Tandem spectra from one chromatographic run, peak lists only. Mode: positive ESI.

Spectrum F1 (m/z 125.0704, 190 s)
n	mass	Relative
1	84.957	124
2	101.007	97
3	102.968	77
4	107.057	55
5	109.027	41
6	125.069	999

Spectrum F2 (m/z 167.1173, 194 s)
n	mass	Relative
1	84.958	999
2	131.002	124
3	132.027	120
4	135.089	120
5	139.085	124
6	139.120	581
7	145.058	160
8	148.081	138
9	151.099	120
10	167.120	919

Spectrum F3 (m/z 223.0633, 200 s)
n	mass	Relative
1	138.058	563
2	161.010	454
3	169.037	436
4	180.957	509
5	191.033	509
6	192.783	763
7	209.005	944
8	209.026	999
9	221.155	599
10	223.064	763

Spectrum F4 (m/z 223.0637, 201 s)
n	mass	Relative
1	106.942	349
2	124.074	428
3	151.075	333
4	153.102	507
5	169.038	349
6	178.962	349
7	180.064	333
8	183.982	317
9	196.971	381
10	207.033	999

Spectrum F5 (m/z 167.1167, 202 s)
n	mass	Relative
1	84.958	999
2	102.962	113
3	120.092	117
4	124.040	140
5	125.984	295
6	139.126	338
7	143.992	175
8	149.108	179
9	151.078	109
10	167.115	537

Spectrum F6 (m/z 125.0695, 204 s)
n	mass	Relative
1	84.046	96
2	84.959	117
3	102.970	78
4	109.031	69
5	125.071	999

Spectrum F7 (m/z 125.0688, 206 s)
n	mass	Relative
1	83.045	87
2	84.959	130
3	107.077	232
4	125.071	999

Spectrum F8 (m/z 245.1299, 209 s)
n	mass	Relative
1	93.056	545
2	99.056	726
3	112.992	500
4	133.037	863
5	137.065	477
6	154.076	409
7	210.070	590
8	219.154	999
9	235.154	885
10	235.197	999

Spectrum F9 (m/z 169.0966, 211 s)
n	mass	Relative
1	99.052	86
2	108.042	109
3	109.074	79
4	113.110	210
5	139.121	131
6	142.137	94
7	150.047	79
8	166.073	240
9	167.000	71
10	169.098	999

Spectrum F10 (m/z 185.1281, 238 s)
n	mass	Relative
1	86.092	273
2	143.958	159
3	152.065	216
4	156.115	128
5	157.139	131
6	161.048	128
7	164.075	188
8	171.112	113
9	182.076	124
10	185.131	999

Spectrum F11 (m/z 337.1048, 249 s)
n	mass	Relative
1	193.128	76
2	216.029	76
3	285.049	76
4	291.093	100
5	313.057	81
6	313.109	114
7	315.067	125
8	325.199	79
9	331.114	458
10	337.103	999

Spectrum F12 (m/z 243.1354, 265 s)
n	mass	Relative
1	98.059	148
2	120.080	143
3	154.073	94
4	174.987	59
5	202.102	84
6	210.068	67
7	215.020	67
8	220.087	76
9	241.103	72
10	243.137	999

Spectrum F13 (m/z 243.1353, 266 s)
n	mass	Relative
1	98.059	97
2	121.074	51
3	154.076	72
4	189.075	49
5	211.142	45
6	212.187	68
7	213.044	51
8	220.082	72
9	234.111	53
10	243.135	999

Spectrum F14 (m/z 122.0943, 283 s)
n	mass	Relative
1	97.025	103
2	105.071	999
3	106.081	112
4	107.023	117
5	122.095	252

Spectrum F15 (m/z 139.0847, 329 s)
n	mass	Relative
1	80.046	70
2	109.041	67
3	109.072	84
4	110.087	87
5	132.003	101
6	139.086	999

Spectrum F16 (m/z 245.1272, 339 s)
n	mass	Relative
1	95.085	303
2	120.080	999
3	154.073	437
4	196.078	348
5	203.879	259
6	212.104	223
7	212.138	241
8	217.128	321
9	221.147	294
10	233.033	419

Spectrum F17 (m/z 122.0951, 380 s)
n	mass	Relative
1	88.020	166
2	105.069	999
3	122.094	560

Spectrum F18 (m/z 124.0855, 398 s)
n	mass	Relative
1	79.053	86
2	84.041	127
3	95.049	56
4	106.037	89
5	124.085	999

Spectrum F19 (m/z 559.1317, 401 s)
n	mass	Relative
1	158.982	19
2	170.019	26
3	197.130	21
4	223.071	48
5	299.909	25
6	357.055	63
7	372.094	27
8	373.095	42
9	375.078	30
10	559.131	999

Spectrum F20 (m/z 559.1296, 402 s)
n	mass	Relative
1	225.047	36
2	227.036	29
3	299.058	20
4	301.057	25
5	357.068	46
6	371.095	28
7	372.099	20
8	373.109	25
9	374.097	19
10	559.131	999

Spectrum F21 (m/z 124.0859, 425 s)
n	mass	Relative
1	101.950	68
2	106.071	96
3	108.038	74
4	115.966	93
5	116.970	115
6	124.085	999

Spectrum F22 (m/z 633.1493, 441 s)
n	mass	Relative
1	223.065	43
2	225.045	39
3	225.059	36
4	285.006	37
5	300.060	46
6	357.066	39
7	358.079	31
8	373.094	67
9	374.108	41
10	633.149	999

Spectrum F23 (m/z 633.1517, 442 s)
n	mass	Relative
1	223.063	35
2	226.042	26
3	227.033	28
4	299.066	39
5	301.061	32
6	356.062	37
7	372.109	29
8	373.099	54
9	374.095	37
10	633.150	999

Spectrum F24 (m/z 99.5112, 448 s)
n	mass	Relative
1	74.932	121
2	88.003	399
3	88.505	258
4	97.009	999
5	99.513	145

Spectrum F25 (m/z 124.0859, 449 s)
n	mass	Relative
1	105.035	66
2	124.084	999

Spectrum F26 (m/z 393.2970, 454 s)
n	mass	Relative
1	121.028	48
2	136.942	57
3	149.019	143
4	155.002	45
5	196.982	38
6	305.200	42
7	311.032	43
8	331.080	63
9	355.263	52
10	393.297	999

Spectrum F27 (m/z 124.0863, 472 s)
n	mass	Relative
1	83.060	88
2	96.064	53
3	106.070	81
4	115.947	39
5	124.085	999

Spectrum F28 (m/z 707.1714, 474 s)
n	mass	Relative
1	223.066	36
2	225.041	38
3	343.014	46
4	355.069	39
5	356.072	62
6	357.071	63
7	371.102	42
8	372.094	39
9	373.095	75
10	707.169	999

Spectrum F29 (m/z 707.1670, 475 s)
n	mass	Relative
1	167.059	54
2	225.054	58
3	356.071	41
4	357.064	113
5	360.026	62
6	371.100	66
7	372.103	49
8	373.098	59
9	447.119	69
10	707.169	999

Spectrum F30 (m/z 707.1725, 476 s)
n	mass	Relative
1	80.949	111
2	223.065	178
3	225.061	212
4	285.812	129
5	290.989	95
6	301.058	106
7	355.068	147
8	358.085	88
9	447.133	98
10	707.171	999

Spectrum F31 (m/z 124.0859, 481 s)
n	mass	Relative
1	84.069	51
2	124.086	999

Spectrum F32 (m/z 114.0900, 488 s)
n	mass	Relative
1	83.056	47
2	89.999	120
3	108.007	95
4	109.010	117
5	114.089	999

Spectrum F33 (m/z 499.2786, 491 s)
n	mass	Relative
1	162.905	81
2	165.020	81
3	185.090	71
4	211.140	159
5	240.894	88
6	248.284	68
7	250.999	68
8	328.296	88
9	455.312	149
10	499.273	999

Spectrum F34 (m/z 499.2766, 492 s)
n	mass	Relative
1	80.946	83
2	162.907	105
3	190.906	70
4	230.977	80
5	233.117	76
6	262.814	108
7	302.086	89
8	385.139	95
9	496.297	111
10	499.274	999

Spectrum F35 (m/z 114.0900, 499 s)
n	mass	Relative
1	86.085	61
2	92.946	50
3	102.006	89
4	107.999	79
5	114.089	999

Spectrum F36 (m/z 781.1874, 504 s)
n	mass	Relative
1	223.064	93
2	281.052	66
3	299.062	105
4	300.061	93
5	355.067	99
6	356.074	65
7	371.103	115
8	372.106	105
9	373.099	91
10	781.189	999

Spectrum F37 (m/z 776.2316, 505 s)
n	mass	Relative
1	225.046	527
2	266.998	350
3	285.011	319
4	297.089	317
5	299.064	651
6	355.071	413
7	359.030	504
8	371.100	999
9	372.096	369
10	429.089	319

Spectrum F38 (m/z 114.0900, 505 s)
n	mass	Relative
1	86.096	129
2	100.009	122
3	102.944	66
4	103.949	56
5	114.090	999

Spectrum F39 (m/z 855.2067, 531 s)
n	mass	Relative
1	223.062	388
2	225.043	300
3	299.061	505
4	300.059	230
5	355.074	335
6	356.068	246
7	371.098	557
8	372.101	309
9	373.097	254
10	855.206	999

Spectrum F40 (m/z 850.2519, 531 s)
n	mass	Relative
1	225.045	497
2	285.011	291
3	299.062	591
4	355.071	641
5	356.069	235
6	359.030	350
7	371.102	999
8	372.100	247
9	429.081	236
10	445.120	486

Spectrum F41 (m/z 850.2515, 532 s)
n	mass	Relative
1	149.046	204
2	223.062	272
3	285.011	263
4	297.080	266
5	299.060	241
6	355.073	999
7	359.030	229
8	371.104	572
9	372.102	275
10	445.125	220

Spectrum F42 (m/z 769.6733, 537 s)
n	mass	Relative
1	164.984	104
2	179.000	273
3	194.996	290
4	196.977	184
5	197.012	200
6	198.993	171
7	213.006	330
8	214.986	122
9	229.002	271
10	769.676	999

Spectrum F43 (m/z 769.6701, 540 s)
n	mass	Relative
1	179.000	158
2	194.995	211
3	195.995	113
4	197.010	324
5	198.991	119
6	210.989	159
7	213.007	394
8	214.987	184
9	228.999	294
10	769.671	999

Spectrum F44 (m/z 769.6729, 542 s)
n	mass	Relative
1	179.000	201
2	194.995	513
3	197.009	513
4	198.988	225
5	210.988	162
6	213.008	422
7	214.988	196
8	229.001	499
9	232.997	184
10	769.671	999

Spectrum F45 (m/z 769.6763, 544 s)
n	mass	Relative
1	164.988	180
2	179.000	235
3	180.980	240
4	194.995	469
5	197.013	270
6	198.986	180
7	213.006	223
8	214.995	187
9	229.001	303
10	769.673	999

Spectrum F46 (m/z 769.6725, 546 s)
n	mass	Relative
1	179.002	206
2	180.981	157
3	194.995	203
4	195.997	106
5	197.012	390
6	198.992	170
7	213.005	256
8	214.987	109
9	229.002	294
10	769.674	999

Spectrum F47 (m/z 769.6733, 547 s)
n	mass	Relative
1	178.999	330
2	180.977	253
3	194.996	313
4	197.010	297
5	198.994	182
6	210.988	300
7	213.004	656
8	214.985	477
9	229.002	491
10	769.671	999

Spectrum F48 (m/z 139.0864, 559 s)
n	mass	Relative
1	80.948	167
2	96.900	142
3	108.059	135
4	121.073	146
5	123.076	78
6	139.088	999

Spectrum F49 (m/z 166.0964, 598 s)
n	mass	Relative
1	107.057	75
2	123.078	117
3	124.088	999
4	125.065	111
5	125.081	247
6	126.085	94
7	135.088	101
8	137.096	75
9	149.057	107
10	166.094	937

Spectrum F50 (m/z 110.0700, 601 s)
n	mass	Relative
1	88.003	396
2	89.002	77
3	97.008	999
4	98.005	98
5	100.010	93
6	106.013	401
7	107.012	50

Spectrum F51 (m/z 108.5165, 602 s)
n	mass	Relative
1	80.061	91
2	87.004	999
3	88.005	371
4	89.001	209
5	96.009	594
6	97.009	908
7	100.013	135
8	104.014	88
9	106.014	302
10	107.008	96

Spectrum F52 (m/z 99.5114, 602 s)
n	mass	Relative
1	87.003	50
2	88.004	397
3	89.002	100
4	97.008	999
5	98.006	105

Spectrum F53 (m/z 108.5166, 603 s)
n	mass	Relative
1	77.997	135
2	86.005	77
3	87.003	999
4	95.011	106
5	96.008	907
6	97.009	75
7	98.011	54
8	105.014	69

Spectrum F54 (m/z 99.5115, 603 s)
n	mass	Relative
1	77.998	160
2	87.004	670
3	88.003	421
4	88.999	72
5	89.015	43
6	96.008	453
7	97.009	999
8	98.006	163

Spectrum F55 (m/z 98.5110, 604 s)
n	mass	Relative
1	77.997	82
2	86.006	60
3	87.002	999
4	88.004	76
5	90.947	41
6	96.008	883
7	97.009	202

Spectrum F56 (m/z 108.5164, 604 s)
n	mass	Relative
1	77.997	44
2	86.005	94
3	87.003	999
4	95.009	49
5	96.008	917
6	99.948	42
7	105.014	77

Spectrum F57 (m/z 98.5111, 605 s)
n	mass	Relative
1	77.998	65
2	86.005	50
3	87.003	999
4	90.947	47
5	95.010	44
6	96.008	919
7	97.009	117

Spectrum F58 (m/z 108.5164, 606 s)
n	mass	Relative
1	77.998	98
2	86.005	88
3	87.003	999
4	95.011	57
5	96.008	658

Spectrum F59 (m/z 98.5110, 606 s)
n	mass	Relative
1	77.997	51
2	87.003	999
3	88.006	43
4	96.008	959
5	97.008	59

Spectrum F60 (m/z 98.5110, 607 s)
n	mass	Relative
1	77.998	103
2	87.003	999
3	90.946	48
4	95.010	41
5	96.008	919
6	97.007	57

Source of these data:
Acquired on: maXis 4G
This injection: run type: blank
Data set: AMG Bloom Attack
